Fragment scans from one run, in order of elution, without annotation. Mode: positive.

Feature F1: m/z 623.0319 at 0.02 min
289.9420	8
331.9533	12
351.9595	9
393.9689	21
413.9774	14
415.9715	14
455.9872	20
457.9849	6
475.9936	19
477.9874	41
540.0058	100
541.0111	13
558.0180	34
623.0327	97

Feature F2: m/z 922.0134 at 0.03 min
301.1420	14
302.1143	6
472.3810	4
644.0023	4
789.9813	6
922.0040	100

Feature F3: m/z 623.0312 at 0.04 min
289.9424	7
331.9541	13
351.9542	9
393.9705	24
413.9759	15
415.9708	14
455.9889	17
457.9843	7
475.9945	21
477.9892	42
540.0074	100
541.0101	11
558.0153	32
623.0322	97

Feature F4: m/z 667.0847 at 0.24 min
158.9639	35
169.9848	17
191.0764	85
192.0797	14
219.0823	18
226.9510	100
242.9223	24
255.9757	13
258.9055	10
327.0475	24
362.9257	23
540.0025	11
622.0289	87
623.0281	16

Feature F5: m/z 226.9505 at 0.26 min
98.0625	14
112.0480	25
125.0700	57
126.0725	8
138.0466	8
141.0986	8
142.0752	8
154.0435	7
154.0734	45
169.9878	12
181.1341	28
209.0939	15
209.1274	100
210.1355	9

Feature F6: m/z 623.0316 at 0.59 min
289.9455	10
331.9495	14
351.9615	9
373.9614	7
393.9695	24
413.9733	16
415.9702	17
455.9857	25
475.9944	23
477.9890	40
540.0078	100
541.0010	9
558.0173	38
623.0328	86

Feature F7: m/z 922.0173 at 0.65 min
193.0197	5
301.1180	6
301.1411	7
355.0978	5
658.9934	5
922.0157	100

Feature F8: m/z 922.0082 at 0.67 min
166.0361	5
175.0963	5
175.1154	7
278.0742	6
301.1079	5
301.1348	8
312.9752	5
499.2382	5
622.0026	5
642.5151	5
714.0281	5
922.0140	100

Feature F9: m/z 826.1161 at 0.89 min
143.0737	5
146.0591	6
188.0710	71
189.0718	9
203.0569	6
205.0350	5
205.0942	7
539.9760	7
622.0281	100
622.9813	6
623.0313	18
644.0226	5

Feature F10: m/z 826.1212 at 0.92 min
146.0591	8
188.0714	61
189.0740	10
203.0565	5
205.0970	11
622.0281	100
623.0034	10
623.0372	13

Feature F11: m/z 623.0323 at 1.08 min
289.9446	7
331.9524	12
351.9579	10
393.9699	21
413.9777	14
415.9724	16
455.9856	17
457.9858	7
475.9913	22
477.9900	36
540.0079	93
541.0145	13
558.0161	29
623.0318	100

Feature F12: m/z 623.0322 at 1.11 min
289.9438	6
331.9540	14
351.9586	10
393.9716	23
413.9765	16
415.9729	13
455.9883	20
457.9838	7
475.9956	25
477.9897	39
540.0068	100
541.0005	10
558.0172	35
623.0319	95

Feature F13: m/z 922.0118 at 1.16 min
149.0214	4
160.0957	3
301.1421	13
566.0651	3
587.9645	4
789.9531	5
922.0162	100

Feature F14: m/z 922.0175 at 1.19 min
169.0108	5
301.1286	12
448.9735	5
644.0017	6
673.5466	5
790.0043	7
922.0148	100

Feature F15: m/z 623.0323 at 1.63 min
289.9415	9
331.9539	12
351.9575	7
393.9719	26
413.9774	13
415.9724	15
455.9823	19
457.9785	7
475.9938	20
477.9880	38
540.0055	100
541.0107	15
558.0173	34
623.0328	95

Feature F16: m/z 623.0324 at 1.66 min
289.9439	8
331.9516	13
351.9597	8
393.9700	26
413.9787	15
415.9710	17
455.9857	22
457.9803	7
475.9929	26
477.9906	44
540.0059	91
541.0089	13
558.0172	34
623.0322	100

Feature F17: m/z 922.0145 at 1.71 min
301.1432	4
922.0190	100

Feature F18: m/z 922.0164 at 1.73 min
301.1360	12
622.0291	11
789.9899	5
922.0103	100

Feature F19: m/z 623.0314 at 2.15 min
289.9401	7
331.9553	12
351.9590	8
393.9714	27
413.9760	17
415.9721	11
455.9886	19
457.9786	6
475.9950	25
477.9913	39
540.0066	100
541.0104	12
558.0184	34
623.0320	89

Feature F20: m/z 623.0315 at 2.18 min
289.9436	6
331.9482	9
351.9614	9
393.9698	21
413.9763	18
415.9707	16
455.9868	17
457.9817	6
475.9915	21
477.9900	36
540.0064	100
541.0054	10
558.0184	31
623.0322	87

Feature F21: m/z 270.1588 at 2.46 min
125.0680	4
135.0745	7
155.0782	5
171.0786	5
187.0876	5
211.0939	4
268.1284	6
268.1535	10
270.1606	100

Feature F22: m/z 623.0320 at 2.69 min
289.9425	7
331.9548	15
351.9623	10
393.9683	25
413.9752	15
415.9746	13
455.9870	23
457.9837	8
475.9923	26
477.9910	44
540.0059	100
541.0050	11
558.0185	34
623.0328	94

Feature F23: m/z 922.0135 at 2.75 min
301.0723	37
301.1399	5
367.1543	5
440.2599	5
460.2115	5
509.3671	5
678.0012	4
922.0144	100

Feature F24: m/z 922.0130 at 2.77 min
301.0772	21
301.1512	7
347.1243	5
483.2281	4
683.6609	6
789.9673	4
922.0080	100

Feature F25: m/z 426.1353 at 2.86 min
164.0715	19
183.1532	10
215.1378	32
227.0817	10
240.0859	9
241.0955	17
255.1117	95
256.0952	100
257.0974	15
266.0804	10
268.0813	10
283.1077	64
284.0942	33
312.1902	14

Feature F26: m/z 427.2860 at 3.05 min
116.0696	11
169.1354	18
183.1378	8
185.1604	15
187.1117	8
197.1263	10
215.1362	100
216.1412	9
229.1568	17
255.1006	25
255.1169	31
256.0901	10
283.1014	20
312.1857	13

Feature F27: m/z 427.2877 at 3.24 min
98.0630	6
126.0188	6
163.0599	6
169.1292	21
185.1600	16
197.1237	13
198.0878	6
198.1326	6
201.1171	6
215.1391	100
216.1356	18
255.1147	12
256.0944	6
284.1062	9

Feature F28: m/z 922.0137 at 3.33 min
260.0739	8
301.1403	8
657.9639	6
789.9606	7
922.0200	100

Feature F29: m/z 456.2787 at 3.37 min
124.0329	4
141.0818	4
141.1053	11
155.1189	18
182.0246	4
183.1129	17
183.1504	11
200.0943	5
200.1349	36
201.1231	6
201.1473	7
229.1532	100
230.1582	17

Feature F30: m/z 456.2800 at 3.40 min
141.1029	7
155.1158	12
183.1121	16
183.1478	9
193.1349	4
200.1387	42
229.1542	100
230.1578	12

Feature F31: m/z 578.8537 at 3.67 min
142.1223	6
147.1133	11
187.1434	100
188.1442	11
215.1377	15
227.1715	7
229.0691	5
229.0941	9
260.1970	12
344.1187	13
373.2749	5
440.1781	5
457.1862	8
486.3665	7

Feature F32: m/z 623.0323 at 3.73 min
289.9449	8
331.9533	12
351.9608	8
393.9711	21
413.9783	18
415.9718	14
455.9839	22
457.9848	9
475.9924	23
477.9884	45
540.0063	100
541.0057	17
558.0164	36
623.0318	98

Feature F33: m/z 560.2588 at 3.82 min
146.1099	5
187.1088	8
202.1589	4
242.0320	4
317.2346	4
390.1373	4
459.3127	4
465.0773	8
469.0313	5
524.2433	4
538.1215	6
540.2352	4
558.2433	17
560.2619	100

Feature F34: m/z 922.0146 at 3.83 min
267.0555	7
301.1366	6
502.1289	6
526.1175	6
526.1819	7
554.2549	6
556.2502	5
560.2625	12
561.2365	6
669.2442	5
826.7728	6
917.0963	6
922.0031	100

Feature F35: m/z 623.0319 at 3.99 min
289.9417	7
331.9529	11
351.9608	8
393.9693	20
413.9749	13
415.9708	13
455.9880	20
457.9843	7
475.9944	17
477.9897	37
540.0065	100
541.0084	11
558.0181	30
623.0322	93

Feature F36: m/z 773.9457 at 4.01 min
337.2509	14
462.2653	100
463.2687	30
464.2669	8
480.2756	44
481.2792	13
482.2787	4
498.2867	30
499.2913	9
516.2964	11

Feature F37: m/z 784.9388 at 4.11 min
337.2487	16
413.2662	9
462.2666	88
463.2697	27
464.2689	8
480.2776	35
481.2805	9
498.2856	24
499.2926	7
502.2568	11
520.2688	22
538.2794	100
539.2848	31
540.2827	11

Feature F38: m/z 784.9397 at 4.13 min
337.2501	16
413.2673	8
462.2655	88
463.2673	28
464.2671	9
480.2757	38
481.2813	11
498.2868	17
502.2589	10
520.2694	25
521.2694	7
538.2800	100
539.2826	31
540.2816	12

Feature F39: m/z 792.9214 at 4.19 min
275.1011	7
337.2502	16
338.2531	5
462.2661	100
463.2697	34
464.2721	8
480.2765	39
481.2786	12
498.2894	24
499.2880	6
500.2153	6
516.2979	11
538.2821	17
539.2820	5

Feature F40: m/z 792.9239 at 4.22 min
337.2492	19
338.2563	4
462.2660	100
463.2680	30
464.2663	12
480.2772	43
481.2798	12
498.2877	27
499.2894	7
516.3018	11
538.2794	13

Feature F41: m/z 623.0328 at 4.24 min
289.9437	9
331.9528	12
351.9593	10
393.9691	22
413.9749	14
415.9729	14
455.9856	21
457.9840	7
475.9924	24
477.9907	42
540.0059	100
541.0104	12
558.0181	35
623.0316	100

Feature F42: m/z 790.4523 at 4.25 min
337.2518	17
338.2567	5
462.2666	100
463.2698	32
464.2713	9
480.2769	42
481.2777	12
482.2830	4
498.2882	27
499.2905	8
516.2979	12
517.3024	4

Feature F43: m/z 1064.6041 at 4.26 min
337.2531	12
338.2541	5
462.2664	100
463.2704	33
464.2645	9
480.2772	50
481.2806	16
482.2801	4
498.2898	42
499.2902	9
516.2969	19
517.3033	5
538.2785	9

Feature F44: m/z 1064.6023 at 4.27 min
337.2518	12
462.2659	100
463.2694	30
464.2664	11
480.2778	49
481.2791	15
482.2791	4
498.2853	35
499.2917	10
516.2991	17
517.3008	7
538.2817	12
539.2859	4

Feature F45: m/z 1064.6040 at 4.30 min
337.2512	12
462.2665	100
463.2680	29
464.2681	7
480.2775	53
481.2809	14
482.2800	5
498.2871	37
499.2918	13
516.2977	18
517.2976	6
538.2801	5

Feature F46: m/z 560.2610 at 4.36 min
148.0002	1
181.1109	1
187.1091	1
337.2465	2
506.2449	1
516.1753	1
524.2278	2
525.2407	1
540.2386	2
554.2500	5
555.1940	1
555.2558	2
558.2349	4
560.2635	100

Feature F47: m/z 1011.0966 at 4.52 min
462.2679	9
464.2814	100
465.2861	30
466.2823	10
480.2769	8
482.2936	47
483.2967	11
498.2866	9
500.3025	18
504.2756	11
522.2850	96
523.2894	29
524.2899	10
999.6033	9

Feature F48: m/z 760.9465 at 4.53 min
464.2812	100
465.2849	31
466.2808	10
482.2925	16
483.2958	6
486.2633	23
487.2668	8
504.2750	25
505.2783	10
522.2851	62
523.2872	17
524.2877	6

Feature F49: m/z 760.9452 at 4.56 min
462.2657	5
464.2813	100
465.2852	34
466.2843	9
482.2946	14
483.2995	4
486.2667	22
487.2668	8
504.2750	26
505.2726	8
522.2856	63
523.2880	18
524.2901	6

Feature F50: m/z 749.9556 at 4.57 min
464.2817	100
465.2841	32
466.2815	9
482.2905	11

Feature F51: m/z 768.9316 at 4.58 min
339.2679	6
464.2835	100
465.2852	35
466.2845	13
482.2918	11
483.2981	4
486.2611	13
502.2331	6
504.2760	13
522.2847	35
523.2872	8
544.2599	5

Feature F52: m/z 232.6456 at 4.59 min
95.0825	10
105.0681	19
107.0809	14
108.0117	25
119.0842	21
121.0993	11
126.0210	100
133.0992	11
145.1031	22
147.1162	14
157.0968	9
159.1161	19
161.1338	19
173.1342	15

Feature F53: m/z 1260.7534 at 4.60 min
464.2830	100
465.2882	30
466.2719	6
482.2932	78
483.2946	22
500.2990	79
501.3050	21
522.2860	29
523.2853	13
999.6049	52
1000.6117	22
1001.6105	11
1021.5813	13
1022.5789	9

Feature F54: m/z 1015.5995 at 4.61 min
462.2680	5
464.2819	100
465.2841	31
466.2853	8
480.2768	5
482.2927	51
483.2974	15
484.2969	5
498.2886	6
500.3021	53
501.3057	15
522.2851	6
952.6541	5
999.6052	8

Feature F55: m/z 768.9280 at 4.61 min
339.2664	4
417.3318	4
464.2809	100
465.2841	30
466.2842	10
482.2927	16
483.2916	5
500.3015	10

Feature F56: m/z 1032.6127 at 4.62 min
417.3356	8
464.2816	100
465.2848	29
466.2810	8
482.2925	54
483.2953	16
484.2939	5
500.3031	79
501.3064	22
502.3040	6
952.6545	14
953.6579	8
1032.6133	5

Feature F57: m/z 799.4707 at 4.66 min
399.3242	17
400.3286	5
417.3347	100
418.3376	31
419.3427	5
497.2920	19
498.2961	6

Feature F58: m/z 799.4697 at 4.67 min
399.3247	17
400.3277	5
417.3344	100
418.3377	29
419.3396	5
497.2915	17
498.2967	6

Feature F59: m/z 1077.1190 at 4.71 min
399.3256	11
417.3341	100
418.3383	30
435.3449	13
475.3366	49
476.3429	12
497.2924	59
498.2989	16
555.2957	29
985.6663	40
986.6693	22
1007.6492	42
1008.6547	26
1065.6257	12

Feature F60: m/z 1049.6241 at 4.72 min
417.3356	82
418.3369	25
462.2672	14
464.2816	100
465.2848	28
480.2796	15
482.2919	54
483.2964	18
497.2935	47
498.2909	30
500.3055	45
501.3050	15
985.6599	19
986.6642	15

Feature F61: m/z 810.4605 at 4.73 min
399.3263	17
417.3347	90
418.3394	25
419.3406	4
435.3469	6
457.3275	6
475.3389	100
476.3410	29
477.3459	6
479.2823	5
497.2934	22
498.2947	6
555.2951	14
556.3005	5

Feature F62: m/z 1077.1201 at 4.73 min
417.3355	100
418.3386	28
435.3432	13
475.3392	42
476.3407	12
497.2945	60
498.2908	21
555.2990	29
967.6594	12
985.6689	41
986.6744	22
1007.6531	35
1008.6532	24
1009.6468	11

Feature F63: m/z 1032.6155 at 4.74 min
417.3340	9
464.2815	100
465.2850	30
466.2806	7
482.2934	18
483.2971	5
500.3015	13

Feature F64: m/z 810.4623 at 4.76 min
399.3256	15
400.3293	5
417.3347	94
418.3364	27
419.3448	5
435.3486	6
457.3304	6
475.3388	100
476.3416	30
479.2835	6
497.2910	22
498.2966	7
555.2956	13
556.3024	5

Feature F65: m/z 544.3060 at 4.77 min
399.3248	38
400.3282	12
417.3325	56
418.3387	17
457.3236	10
458.3329	5
475.3381	100
476.3433	28
477.3427	6

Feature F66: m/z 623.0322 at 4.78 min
289.9438	7
331.9542	14
351.9591	8
393.9710	23
413.9769	15
415.9717	14
455.9866	21
475.9938	23
477.9889	35
478.9880	6
540.0064	100
541.0089	12
558.0160	33
623.0314	93

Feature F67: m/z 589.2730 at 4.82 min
159.1149	3
381.3120	5
399.3288	12
417.3329	26
453.2428	4
472.2523	4
473.2637	5
535.2388	3
571.2007	4
571.2559	27
572.2145	4
572.2621	13
573.2947	3
589.2728	100

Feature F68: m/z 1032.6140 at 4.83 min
417.3370	9
464.2831	100
465.2853	25
466.2748	8
482.2895	16
483.3025	6
500.3010	10

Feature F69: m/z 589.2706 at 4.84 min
142.9290	4
199.1452	4
211.1556	4
399.3276	17
417.3311	17
453.2514	6
471.2688	6
535.2556	4
554.2635	3
570.2349	5
571.2543	26
572.2711	12
577.2786	5
589.2712	100

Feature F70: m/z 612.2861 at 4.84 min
475.3371	4
553.2559	5
571.2594	27
572.2548	5
589.2703	100
590.2732	30
591.2729	12

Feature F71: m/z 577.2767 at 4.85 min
142.9378	16
148.0034	10
255.2083	2
379.2994	2
461.3006	2
475.3394	4
504.3045	4
505.3334	2
524.2825	2
526.2897	7
538.2569	2
544.3064	2
575.2740	3
577.2775	100

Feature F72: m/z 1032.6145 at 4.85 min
339.2657	4
417.3082	5
417.3372	6
464.2795	100
465.2847	29
466.2841	7
482.2941	14
500.3059	6

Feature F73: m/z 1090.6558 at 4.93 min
457.3292	15
475.3328	19
476.3381	8
502.2971	13
504.3129	100
505.3158	30
506.3179	7
520.3077	15
522.3260	66
523.3290	27
540.3334	20
541.3350	8
558.3485	9
580.3276	7

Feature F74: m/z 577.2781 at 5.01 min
142.9362	37
148.0015	26
417.2616	3
457.3201	3
475.3499	3
524.2618	5
526.2892	10
538.2390	5
542.2887	15
543.2974	4
544.2887	4
560.3006	6
575.2690	12
577.2800	100

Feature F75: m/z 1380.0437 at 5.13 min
471.3067	5
473.3235	12
474.3231	4
475.3379	100
476.3414	30
477.3426	5
927.6932	11
928.6927	7

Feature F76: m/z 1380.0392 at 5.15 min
459.3122	5
471.3066	9
472.2871	6
472.3174	6
473.3194	15
474.3089	8
474.3333	9
475.2109	5
475.3394	100
476.3407	32
477.3563	6
487.3434	4
927.6852	9
928.6870	4

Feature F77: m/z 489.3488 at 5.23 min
109.0812	6
121.1010	9
157.0989	7
187.1155	6
193.0655	6
198.9622	6
271.1935	7
272.2039	5
427.3258	10
471.2769	5
471.3218	5
487.2178	6
487.3393	71
489.3485	100

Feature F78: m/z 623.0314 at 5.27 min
289.9453	8
331.9537	13
351.9602	10
393.9705	21
413.9756	13
415.9734	12
455.9904	25
457.9826	7
475.9925	21
477.9899	41
540.0073	100
541.0076	10
558.0151	30
623.0319	86

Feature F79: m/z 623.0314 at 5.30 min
287.9476	6
289.9394	8
331.9538	15
351.9586	7
393.9710	28
413.9750	15
415.9702	13
455.9865	22
475.9922	23
477.9875	37
540.0060	100
541.0130	14
558.0138	31
623.0311	92

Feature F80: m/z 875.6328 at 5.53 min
437.1941	10
438.1939	6
441.2068	5
441.2969	100
442.3008	25
443.3027	12
455.3010	9
457.2600	11
457.3232	57
458.3320	12
459.3133	4

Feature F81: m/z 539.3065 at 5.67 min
148.0041	38
184.0705	8
395.2617	16
413.2428	17
413.2663	20
441.3356	100
442.3335	26
459.3382	36
460.3546	10
484.2415	13
485.2555	14
502.2359	12
502.2744	14
520.2684	14

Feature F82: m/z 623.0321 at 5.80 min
331.9518	15
351.9548	8
393.9716	23
413.9775	18
415.9701	16
455.9907	20
457.9797	9
475.9903	28
477.9878	40
478.9950	7
540.0050	97
541.0074	13
558.0210	42
623.0331	100

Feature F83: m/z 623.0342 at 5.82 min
289.9407	7
331.9619	8
351.9585	10
353.9603	7
393.9712	25
413.9741	17
415.9771	14
455.9882	19
475.9946	19
477.9894	32
540.0085	100
541.0103	16
558.0207	39
623.0337	87

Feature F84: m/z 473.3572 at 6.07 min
134.9903	3
149.1343	3
151.1386	3
209.1320	3
218.0781	3
225.1327	3
280.8935	3
471.3372	14
473.3602	100

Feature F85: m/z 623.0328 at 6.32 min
289.9420	10
291.9385	6
331.9582	10
351.9549	12
393.9697	18
413.9765	19
415.9756	16
455.9858	27
475.9955	27
477.9902	43
540.0078	100
540.9981	11
558.0153	32
623.0329	100

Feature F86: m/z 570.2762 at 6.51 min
104.1072	9
124.9393	11
142.9031	5
184.0682	13
293.1346	6
465.1587	16
465.2381	100
466.2358	20
475.3298	5
483.2477	89
484.1926	11
484.2477	22
513.3087	7
570.2778	7

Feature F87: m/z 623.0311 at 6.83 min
289.9416	7
331.9559	14
351.9632	9
393.9681	24
413.9760	21
415.9729	15
455.9866	20
457.9767	7
475.9978	22
477.9877	34
540.0060	91
541.0071	13
558.0125	28
623.0325	100

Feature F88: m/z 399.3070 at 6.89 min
109.1063	5
133.1104	4
145.1026	5
147.1114	5
184.0720	11
233.2274	4
255.2103	3
259.1839	3
264.2699	8
343.1721	3
391.2566	4
399.3079	100

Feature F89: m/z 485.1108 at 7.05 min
118.9782	3
228.2286	5
265.9914	4
269.2329	3
485.1146	100

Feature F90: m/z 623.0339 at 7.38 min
287.9465	10
289.9431	12
331.9550	18
393.9704	30
413.9752	17
415.9702	14
455.9755	13
457.9930	9
475.9955	23
477.9870	29
540.0074	100
541.0140	10
558.0134	35
623.0316	77

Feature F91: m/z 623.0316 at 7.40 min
289.9385	12
331.9522	14
351.9556	13
393.9701	22
413.9733	16
415.9720	17
455.9881	14
475.9952	23
477.9893	37
539.9266	13
540.0081	100
541.0084	13
558.0171	40
623.0280	89

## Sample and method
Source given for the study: animalia
Acquired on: maXis
Preparation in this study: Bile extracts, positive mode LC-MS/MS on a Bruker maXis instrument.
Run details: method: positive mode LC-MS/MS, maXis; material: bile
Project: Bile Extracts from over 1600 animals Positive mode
